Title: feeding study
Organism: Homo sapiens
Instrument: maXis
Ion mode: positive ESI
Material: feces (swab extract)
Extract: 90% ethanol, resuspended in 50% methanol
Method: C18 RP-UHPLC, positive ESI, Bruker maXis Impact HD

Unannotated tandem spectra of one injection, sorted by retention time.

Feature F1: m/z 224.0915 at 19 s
++++ (> 50 %): m/z 124.0393
+++ (15–50 %): m/z 108.0443 144.0452 162.0544 178.0873
++ (4–15 %): m/z 83.0491 96.0438 101.0612 134.0602 224.0912

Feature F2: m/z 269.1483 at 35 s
++++ (> 50 %): m/z 169.0965 269.1494
+++ (15–50 %): m/z 123.0820
++ (4–15 %): m/z 101.0609 105.0684 109.0638 123.0444 133.1008 154.0329 170.1064

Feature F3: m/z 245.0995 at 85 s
++++ (> 50 %): m/z 156.0804
+++ (15–50 %): m/z 129.0699
++ (4–15 %): m/z 123.0793 128.0616 130.0658 132.0799 144.0786 155.0722 160.0759 170.0607

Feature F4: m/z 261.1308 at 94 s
++++ (> 50 %): m/z 170.0602
+++ (15–50 %): m/z 142.0666 188.0700 261.1305
++ (4–15 %): m/z 115.0566 120.0470 123.0806 162.0565 171.0617 217.1004

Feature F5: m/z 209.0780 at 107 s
++++ (> 50 %): m/z 162.0547
+++ (15–50 %): m/z 134.0599 144.0449
++ (4–15 %): m/z 116.0496 145.0478 148.0397 163.0581
+ (≤ 4 %): m/z 84.9601 105.0330 117.0489

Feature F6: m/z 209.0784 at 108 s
++++ (> 50 %): m/z 162.0542
+++ (15–50 %): m/z 116.0490 134.0609 144.0437
++ (4–15 %): m/z 145.0485 148.0380 163.0579
+ (≤ 4 %): m/z 92.0489 133.1020 176.9813

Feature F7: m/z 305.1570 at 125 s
++++ (> 50 %): m/z 305.1566
+++ (15–50 %): m/z 137.0602
++ (4–15 %): m/z 110.0599 119.0833 130.0857 139.0739 145.0182 147.1126 189.0377 226.1610

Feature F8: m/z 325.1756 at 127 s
++++ (> 50 %): m/z 207.1120 325.1746
++ (4–15 %): m/z 123.0791 189.1027 208.1153 220.1188 225.1239 237.0795 280.1637 323.1802

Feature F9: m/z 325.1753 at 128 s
++++ (> 50 %): m/z 207.1132 325.1757
++ (4–15 %): m/z 101.0597 107.0604 189.1019 208.1175 220.1173 225.1273
+ (≤ 4 %): m/z 265.1066 280.1654

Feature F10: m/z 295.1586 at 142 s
++++ (> 50 %): m/z 195.1128
+++ (15–50 %): m/z 133.0767 237.1088
++ (4–15 %): m/z 83.0500 95.0585 107.0844 123.0802 177.0961 196.1134 293.1332

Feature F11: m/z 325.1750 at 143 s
++++ (> 50 %): m/z 207.1129 325.1758
++ (4–15 %): m/z 101.0597 107.0616 189.1025 208.1165
+ (≤ 4 %): m/z 82.0654 116.0715 123.0787 225.1192

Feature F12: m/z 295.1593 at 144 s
++++ (> 50 %): m/z 195.1119
+++ (15–50 %): m/z 133.0769 196.1147 237.1084
++ (4–15 %): m/z 91.0544 123.0815 177.0990 179.0683 197.1288 219.0997

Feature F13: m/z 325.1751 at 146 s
++++ (> 50 %): m/z 207.1129 325.1773
++ (4–15 %): m/z 101.0587 116.0709 189.1023 208.1155 225.1248 265.1024 323.1478
+ (≤ 4 %): m/z 107.0601

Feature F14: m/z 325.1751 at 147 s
++++ (> 50 %): m/z 207.1127 325.1761
++ (4–15 %): m/z 101.0600 123.0818 184.0425 189.1012 208.1158 225.1215 323.1457
+ (≤ 4 %): m/z 107.0596

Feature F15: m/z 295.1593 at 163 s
++++ (> 50 %): m/z 195.1126 197.1275 295.1637
+++ (15–50 %): m/z 97.0760 101.0605 123.0798 133.0771 237.1104
++ (4–15 %): m/z 151.1232 179.0688

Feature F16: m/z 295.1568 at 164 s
++++ (> 50 %): m/z 97.0760 195.1122 197.1313 237.1097
+++ (15–50 %): m/z 120.0789 123.0797 133.0751 231.1506 275.1374 293.1429

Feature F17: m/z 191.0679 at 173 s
++++ (> 50 %): m/z 128.0490 146.0604
+++ (15–50 %): m/z 132.0456
++ (4–15 %): m/z 105.0727 107.0486 129.0511 135.0457 147.0643 150.0969 181.0752

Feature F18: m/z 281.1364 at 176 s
++++ (> 50 %): m/z 124.0869
+++ (15–50 %): m/z 92.0499 108.0439 156.0106 186.0346 204.0438
++ (4–15 %): m/z 122.0699 125.0903 213.1127 279.0908

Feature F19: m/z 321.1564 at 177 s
++++ (> 50 %): m/z 203.0932 321.1565
+++ (15–50 %): m/z 219.1143 221.1037 319.1675
++ (4–15 %): m/z 163.0856 204.0912 222.1045 277.1418 303.1436

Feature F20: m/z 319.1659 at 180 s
++++ (> 50 %): m/z 219.1129 319.1657
+++ (15–50 %): m/z 195.0919 203.0920
++ (4–15 %): m/z 119.0614 126.0925 135.0687 220.1151 221.1016 299.1051

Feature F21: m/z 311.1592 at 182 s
++++ (> 50 %): m/z 211.1080 311.1598
++ (4–15 %): m/z 111.0564 149.0701 193.0961 194.1187 209.1292 211.1442 212.1084 309.1716

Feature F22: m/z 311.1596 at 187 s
++++ (> 50 %): m/z 209.1285 309.1800 311.1618
+++ (15–50 %): m/z 147.0919 193.0976 210.1331 211.1069
++ (4–15 %): m/z 101.0606 109.0768 293.1475

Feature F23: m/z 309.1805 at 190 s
++++ (> 50 %): m/z 209.1281 309.1814
+++ (15–50 %): m/z 147.0915 251.0932
++ (4–15 %): m/z 123.0817 129.1027 175.0381 193.0983 207.0635 251.1225

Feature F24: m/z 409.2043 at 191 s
++++ (> 50 %): m/z 391.1945 409.2039
+++ (15–50 %): m/z 136.0754 392.1942
++ (4–15 %): m/z 120.0808 146.0593 203.0818 219.1123 350.2221 407.1871

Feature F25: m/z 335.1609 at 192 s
++++ (> 50 %): m/z 235.1078 335.1607
++ (4–15 %): m/z 101.0603 135.0560 236.1098
+ (≤ 4 %): m/z 84.0803 120.0805 129.1007 136.0585 333.1552

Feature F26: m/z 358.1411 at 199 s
++++ (> 50 %): m/z 156.0806 340.1571
+++ (15–50 %): m/z 153.0930 229.0977
++ (4–15 %): m/z 130.0874 157.0847 168.0814 183.0934 212.0704 312.1645

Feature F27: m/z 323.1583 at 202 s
++++ (> 50 %): m/z 124.0760
+++ (15–50 %): m/z 136.0754 321.1849
++ (4–15 %): m/z 125.0806 137.0628 164.0709 221.1326 246.1096 260.1264 265.1067

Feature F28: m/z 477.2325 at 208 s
++++ (> 50 %): m/z 477.2330
+++ (15–50 %): m/z 351.0865
++ (4–15 %): m/z 120.0814 129.1026 251.1261 253.1418 265.1074 323.0918 341.1018 352.0883

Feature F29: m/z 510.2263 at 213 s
++++ (> 50 %): m/z 138.0914 313.1208
+++ (15–50 %): m/z 267.1195 327.1348 373.1414
++ (4–15 %): m/z 253.1008 265.1413 295.1211 314.1268 387.1593

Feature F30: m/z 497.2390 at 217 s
++++ (> 50 %): m/z 495.2433
+++ (15–50 %): m/z 497.2369
++ (4–15 %): m/z 427.2675 437.2387 477.2978
+ (≤ 4 %): m/z 180.1055 185.1286 267.1193 364.2314 438.2367

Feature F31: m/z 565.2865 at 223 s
++++ (> 50 %): m/z 565.2865
++ (4–15 %): m/z 265.1062 265.1431 267.1229 325.1656
+ (≤ 4 %): m/z 180.1049 203.1411 261.1133 267.1569 307.1510

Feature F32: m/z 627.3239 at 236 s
++++ (> 50 %): m/z 627.3252
++ (4–15 %): m/z 569.3191 624.0374
+ (≤ 4 %): m/z 111.0424 180.1018 209.0804 303.1717 329.1535 341.1578 625.3206

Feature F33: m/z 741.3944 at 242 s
++++ (> 50 %): m/z 741.3946
+ (≤ 4 %): m/z 89.0582 133.0858 180.1057 187.0896 208.0995 303.1709 345.1555 415.2006 444.2248

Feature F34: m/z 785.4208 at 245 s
++++ (> 50 %): m/z 785.4207
+ (≤ 4 %): m/z 180.1047

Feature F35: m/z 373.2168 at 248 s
++++ (> 50 %): m/z 89.0604 133.0858
+++ (15–50 %): m/z 95.0856 123.0819 153.0915 177.1132 180.1017 206.1200 232.1348 249.1648

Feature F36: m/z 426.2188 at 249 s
++++ (> 50 %): m/z 180.1027 426.2196
++ (4–15 %): m/z 89.0612 166.0884 208.0988 210.1136 304.1442 391.1953 423.2103 423.7102

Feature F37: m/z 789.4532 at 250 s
++++ (> 50 %): m/z 789.4530

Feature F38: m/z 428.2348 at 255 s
++++ (> 50 %): m/z 428.2355
++ (4–15 %): m/z 89.0609 133.0871 177.1142 301.1219 425.2258 425.7250 426.2292
+ (≤ 4 %): m/z 180.1032 251.0831

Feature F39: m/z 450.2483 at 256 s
++++ (> 50 %): m/z 450.2482
++ (4–15 %): m/z 89.0608 133.0873 447.2389 447.7418
+ (≤ 4 %): m/z 144.0783 177.1138 233.0736 277.0987 448.2398

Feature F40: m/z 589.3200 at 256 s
++++ (> 50 %): m/z 589.3176
+++ (15–50 %): m/z 586.3102
++ (4–15 %): m/z 133.0869 586.8107 587.3152
+ (≤ 4 %): m/z 89.0604 305.1605 349.1889 393.2137 437.2387

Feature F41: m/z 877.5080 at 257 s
++++ (> 50 %): m/z 877.5070
+ (≤ 4 %): m/z 133.0871 180.1046

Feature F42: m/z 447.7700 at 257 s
++++ (> 50 %): m/z 89.0606 133.0873 177.1131
+++ (15–50 %): m/z 144.0788 180.1036 218.1019 233.0730 251.0854 277.0989 425.2261

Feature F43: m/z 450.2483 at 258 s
++++ (> 50 %): m/z 450.2480
++ (4–15 %): m/z 89.0607 133.0879 177.1139 447.2395 447.7429
+ (≤ 4 %): m/z 180.1041 233.0734 326.1276 448.2444

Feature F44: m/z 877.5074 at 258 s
++++ (> 50 %): m/z 877.5073
++ (4–15 %): m/z 180.1042
+ (≤ 4 %): m/z 89.0615 133.0868 168.0651 301.1593 311.0864 347.1651 348.1681 355.1647

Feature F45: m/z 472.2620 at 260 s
++++ (> 50 %): m/z 472.2617
++ (4–15 %): m/z 345.1797 469.2539 469.7548
+ (≤ 4 %): m/z 89.0611 133.0874 177.1140 344.1751 347.1752 470.2553

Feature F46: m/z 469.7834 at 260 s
++++ (> 50 %): m/z 344.1768
+++ (15–50 %): m/z 285.1632 343.1692 345.1805
++ (4–15 %): m/z 89.0612 133.0876 177.1140 271.1460 347.1749 468.2532

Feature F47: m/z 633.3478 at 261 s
++++ (> 50 %): m/z 633.3448
++ (4–15 %): m/z 133.0871 343.1694 344.1767 630.3369 630.8384 631.3408
+ (≤ 4 %): m/z 89.0609 393.2114 437.2398

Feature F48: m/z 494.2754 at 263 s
++++ (> 50 %): m/z 494.2750
++ (4–15 %): m/z 491.2665
+ (≤ 4 %): m/z 89.0612 133.0871 144.0789 177.1138 221.1405 233.0728 491.7665 492.2694

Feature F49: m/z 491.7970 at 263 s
++++ (> 50 %): m/z 89.0609 133.0871 177.1140
+++ (15–50 %): m/z 144.0790 166.0906 180.1041 233.0730 277.0965 368.1640 469.2597

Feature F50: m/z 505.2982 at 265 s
++++ (> 50 %): m/z 89.0611 133.0875
+++ (15–50 %): m/z 144.0784 177.1140
++ (4–15 %): m/z 102.0688 124.0818 134.0906 166.0912 180.1046 221.1405

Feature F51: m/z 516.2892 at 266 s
++++ (> 50 %): m/z 516.2889
++ (4–15 %): m/z 513.2808
+ (≤ 4 %): m/z 89.0613 133.0875 144.0788 177.1146 397.3340 495.3032 513.7805 514.2817

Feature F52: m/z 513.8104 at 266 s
++++ (> 50 %): m/z 133.0876 396.3312 414.3418 494.2996
+++ (15–50 %): m/z 89.0610 112.0770 144.0787 177.1140 397.3363 495.3015

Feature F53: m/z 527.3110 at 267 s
++++ (> 50 %): m/z 89.0609 133.0873 177.1140
+++ (15–50 %): m/z 144.0783 166.0911 221.1410
++ (4–15 %): m/z 124.0816 134.0903 180.1042 524.2833

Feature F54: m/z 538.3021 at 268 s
++++ (> 50 %): m/z 538.3025
+ (≤ 4 %): m/z 89.0611 133.0874 144.0786 166.0915 177.1144 535.2935 535.7957 536.2952

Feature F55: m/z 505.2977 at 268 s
++++ (> 50 %): m/z 89.0605 133.0871 177.1144 180.1039
+++ (15–50 %): m/z 124.0793 144.0794 202.0670 221.1408 301.1576 503.2709

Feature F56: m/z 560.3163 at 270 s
++++ (> 50 %): m/z 560.3164
+ (≤ 4 %): m/z 89.0610 133.0873 144.0784 166.0914 177.1138 221.1404 557.3086 557.8093 558.3109

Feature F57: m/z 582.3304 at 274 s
++++ (> 50 %): m/z 582.3303
++ (4–15 %): m/z 133.0876
+ (≤ 4 %): m/z 89.0613 144.0791 166.0914 177.1142 460.2639 579.3214 579.8230 580.3260

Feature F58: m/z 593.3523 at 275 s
++++ (> 50 %): m/z 343.1703
+++ (15–50 %): m/z 344.1735
++ (4–15 %): m/z 133.0878 466.2407 467.2465 591.3257
+ (≤ 4 %): m/z 89.0611 177.1145 345.1768 468.2511

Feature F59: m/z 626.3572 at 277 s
++++ (> 50 %): m/z 626.3577
+ (≤ 4 %): m/z 89.0611 133.0877 144.0788 166.0921 177.1149 623.0411 623.3500 623.8504 624.3501

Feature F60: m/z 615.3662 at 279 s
++++ (> 50 %): m/z 89.0613 133.0876 177.1140
+++ (15–50 %): m/z 144.0787 166.0924 365.1539 366.1591 490.2397 491.2437 613.3107

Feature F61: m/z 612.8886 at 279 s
++++ (> 50 %): m/z 89.0612 133.0876
+++ (15–50 %): m/z 144.0787 177.1147 180.1047 365.1523 366.1581 490.2369 491.2459 611.3369

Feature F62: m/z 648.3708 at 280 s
++++ (> 50 %): m/z 648.3710
++ (4–15 %): m/z 89.0611 133.0878
+ (≤ 4 %): m/z 124.0821 144.0781 166.0918 177.1149 221.1412 645.3613 645.8643

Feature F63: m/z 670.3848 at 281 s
++++ (> 50 %): m/z 670.3844
+ (≤ 4 %): m/z 89.0611 133.0879 144.0787 166.0919 177.1145 188.1053 667.3752 667.8793 668.3797

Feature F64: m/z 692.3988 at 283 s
++++ (> 50 %): m/z 692.3986
++ (4–15 %): m/z 133.0878
+ (≤ 4 %): m/z 89.0611 144.0786 166.0925 177.1146 188.1055 689.3887 689.8915 690.3929

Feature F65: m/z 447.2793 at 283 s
++++ (> 50 %): m/z 430.3383
+++ (15–50 %): m/z 431.3419
++ (4–15 %): m/z 128.0724
+ (≤ 4 %): m/z 161.1350 273.2256 432.3446

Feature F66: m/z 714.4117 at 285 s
++++ (> 50 %): m/z 714.4119
++ (4–15 %): m/z 133.0879
+ (≤ 4 %): m/z 89.0615 144.0786 166.0925 177.1144 188.1064 711.4025 711.9055 712.4071

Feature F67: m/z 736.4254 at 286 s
++++ (> 50 %): m/z 736.4255
++ (4–15 %): m/z 133.0880
+ (≤ 4 %): m/z 89.0616 144.0791 166.0920 177.1148 188.1061 221.1420 733.4169 733.9199

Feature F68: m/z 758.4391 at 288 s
++++ (> 50 %): m/z 758.4391
++ (4–15 %): m/z 133.0881
+ (≤ 4 %): m/z 89.0614 144.0791 166.0926 177.1152 188.1063 755.4296 755.9321 756.4383

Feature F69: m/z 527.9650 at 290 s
++++ (> 50 %): m/z 527.9654
+++ (15–50 %): m/z 89.0615 133.0880 177.1152 525.9594 526.2933
++ (4–15 %): m/z 144.0790 166.0921
+ (≤ 4 %): m/z 233.0737 525.2989

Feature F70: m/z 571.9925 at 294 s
++++ (> 50 %): m/z 571.9930
+++ (15–50 %): m/z 89.0616 133.0882 177.1147 569.9866
++ (4–15 %): m/z 102.0693 124.0826 144.0790 166.0926 570.3217

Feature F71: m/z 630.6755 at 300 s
++++ (> 50 %): m/z 89.0564 133.0805 177.1050
+++ (15–50 %): m/z 102.0638 124.0755 144.0711 166.0833 221.1291 628.6535
++ (4–15 %): m/z 628.9884

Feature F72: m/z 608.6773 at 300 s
++++ (> 50 %): m/z 89.0564 133.0807 180.0945
+++ (15–50 %): m/z 102.0634 124.0751 177.1047 303.1584
++ (4–15 %): m/z 73.0258 80.0514 146.0878

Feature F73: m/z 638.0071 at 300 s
++++ (> 50 %): m/z 89.0563 133.0805 177.1049
+++ (15–50 %): m/z 102.0636 124.0756 144.0711 166.0833
++ (4–15 %): m/z 146.0878 188.0955 221.1292

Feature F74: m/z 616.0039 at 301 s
++++ (> 50 %): m/z 89.0561 133.0806
+++ (15–50 %): m/z 102.0637 124.0755 144.0715 146.0876 166.0827 177.1049 221.1288
++ (4–15 %): m/z 614.3133

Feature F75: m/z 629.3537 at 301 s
++++ (> 50 %): m/z 89.0563 133.0803 177.1051
+++ (15–50 %): m/z 102.0636 124.0754 144.0710 166.0831 221.1294
++ (4–15 %): m/z 146.0876 188.0956

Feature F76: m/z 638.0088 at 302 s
++++ (> 50 %): m/z 89.0539 133.0769
+++ (15–50 %): m/z 102.0606 124.0720 177.0998
++ (4–15 %): m/z 73.0240 80.0495 87.0383 146.0836 155.0885

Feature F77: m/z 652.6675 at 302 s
++++ (> 50 %): m/z 89.0539 133.0768
+++ (15–50 %): m/z 102.0607 124.0721 144.0670 177.1000
++ (4–15 %): m/z 146.0839 155.0885 166.0787 221.1230

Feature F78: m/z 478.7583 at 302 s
++++ (> 50 %): m/z 89.0537 133.0772
+++ (15–50 %): m/z 73.0238 80.0492 87.0380 102.0609 124.0722 177.0999
++ (4–15 %): m/z 146.0833 380.3048

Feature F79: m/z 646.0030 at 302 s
++++ (> 50 %): m/z 89.0539 133.0768 177.1000
+++ (15–50 %): m/z 102.0610 124.0721 144.0670 146.0837 166.0784 221.1242
++ (4–15 %): m/z 87.0386

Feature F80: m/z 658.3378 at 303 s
++++ (> 50 %): m/z 89.0539 133.0769 177.1003
+++ (15–50 %): m/z 102.0606 124.0720 144.0671 146.0838 166.0786
++ (4–15 %): m/z 188.0898 221.1231

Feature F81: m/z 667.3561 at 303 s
++++ (> 50 %): m/z 89.0541 133.0771
+++ (15–50 %): m/z 102.0611 124.0724 177.1005
++ (4–15 %): m/z 80.0496 87.0386 144.0675 146.0840 155.0885

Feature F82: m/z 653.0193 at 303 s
++++ (> 50 %): m/z 89.0541 133.0771
+++ (15–50 %): m/z 102.0609 124.0726 177.1007
++ (4–15 %): m/z 73.0242 80.0495 87.0387 146.0841 155.0885

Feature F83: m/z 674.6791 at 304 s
++++ (> 50 %): m/z 89.0541 133.0771 177.1003
+++ (15–50 %): m/z 102.0611 124.0724 144.0672 166.0789 221.1234
++ (4–15 %): m/z 146.0837 672.9944

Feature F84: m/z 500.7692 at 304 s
++++ (> 50 %): m/z 89.0540 133.0770
+++ (15–50 %): m/z 73.0242 80.0497 102.0608 124.0724 177.1006 261.0930
++ (4–15 %): m/z 87.0385 146.0841

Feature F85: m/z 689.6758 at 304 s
++++ (> 50 %): m/z 689.6763
+++ (15–50 %): m/z 89.0541 133.0771 177.1006
++ (4–15 %): m/z 102.0610 124.0724 144.0673 166.0793 687.3343 687.6708

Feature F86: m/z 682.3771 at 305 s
++++ (> 50 %): m/z 89.0553 133.0789
+++ (15–50 %): m/z 102.0623 124.0742 177.1029
++ (4–15 %): m/z 73.0251 87.0399 144.0693 146.0860 155.0908

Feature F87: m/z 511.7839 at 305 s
++++ (> 50 %): m/z 89.0553 133.0790
+++ (15–50 %): m/z 73.0252 80.0508 87.0399 102.0623 124.0740 177.1031
++ (4–15 %): m/z 134.0827 146.0859

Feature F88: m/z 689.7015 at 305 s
++++ (> 50 %): m/z 89.0553 133.0790 177.1030
+++ (15–50 %): m/z 102.0627 124.0743 144.0694 166.0813 221.1270
++ (4–15 %): m/z 146.0864 687.6781

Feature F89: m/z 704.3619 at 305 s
++++ (> 50 %): m/z 704.3602
+++ (15–50 %): m/z 89.0554 133.0791 144.0691 177.1030
++ (4–15 %): m/z 102.0624 124.0744 166.0813 221.1263 702.3558

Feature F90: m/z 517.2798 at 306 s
++++ (> 50 %): m/z 89.0553 133.0788
+++ (15–50 %): m/z 73.0250 80.0505 102.0624 124.0745 144.0693 177.1032
++ (4–15 %): m/z 87.0399 146.0861

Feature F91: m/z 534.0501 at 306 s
++++ (> 50 %): m/z 89.0560 133.0800
+++ (15–50 %): m/z 73.0258 80.0514 87.0404 102.0633 124.0752 177.1044
++ (4–15 %): m/z 144.0703 146.0872

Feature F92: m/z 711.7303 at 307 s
++++ (> 50 %): m/z 89.0560 133.0801
+++ (15–50 %): m/z 102.0632 124.0749 177.1042
++ (4–15 %): m/z 87.0404 144.0704 146.0873 155.0922 166.0825

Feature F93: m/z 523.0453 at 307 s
++++ (> 50 %): m/z 89.0560 133.0800
+++ (15–50 %): m/z 73.0256 80.0514 87.0407 102.0631 124.0752 177.1039
++ (4–15 %): m/z 144.0703 146.0874

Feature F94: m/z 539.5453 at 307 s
++++ (> 50 %): m/z 89.0561 133.0800
+++ (15–50 %): m/z 73.0257 80.0514 102.0629 124.0751 144.0702 177.1043
++ (4–15 %): m/z 87.0403 146.0874

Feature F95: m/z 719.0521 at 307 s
++++ (> 50 %): m/z 89.0561 133.0803 177.1041
+++ (15–50 %): m/z 102.0632 124.0753 144.0704 146.0876 166.0824 221.1279
++ (4–15 %): m/z 188.0961

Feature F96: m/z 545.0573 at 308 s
++++ (> 50 %): m/z 89.0560 133.0801
+++ (15–50 %): m/z 73.0258 80.0513 87.0404 102.0632 124.0751 177.1043
++ (4–15 %): m/z 144.0708 146.0874

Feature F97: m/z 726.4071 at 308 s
++++ (> 50 %): m/z 89.0560 133.0801 177.1043
+++ (15–50 %): m/z 102.0632 124.0749 146.0875 155.0917
++ (4–15 %): m/z 87.0405 144.0708 166.0822

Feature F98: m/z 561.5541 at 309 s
++++ (> 50 %): m/z 89.0560 133.0800
+++ (15–50 %): m/z 73.0257 102.0632 124.0753 144.0703 146.0872 177.1043
++ (4–15 %): m/z 80.0513 87.0407

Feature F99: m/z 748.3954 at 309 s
++++ (> 50 %): m/z 133.0799 748.3900
+++ (15–50 %): m/z 89.0560 144.0703 166.0826 177.1044
++ (4–15 %): m/z 124.0752 188.0953 221.1287 746.3872

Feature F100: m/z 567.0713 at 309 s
++++ (> 50 %): m/z 89.0564 133.0805
+++ (15–50 %): m/z 73.0259 80.0516 87.0410 102.0635 124.0756 177.1051
++ (4–15 %): m/z 146.0878 155.0926
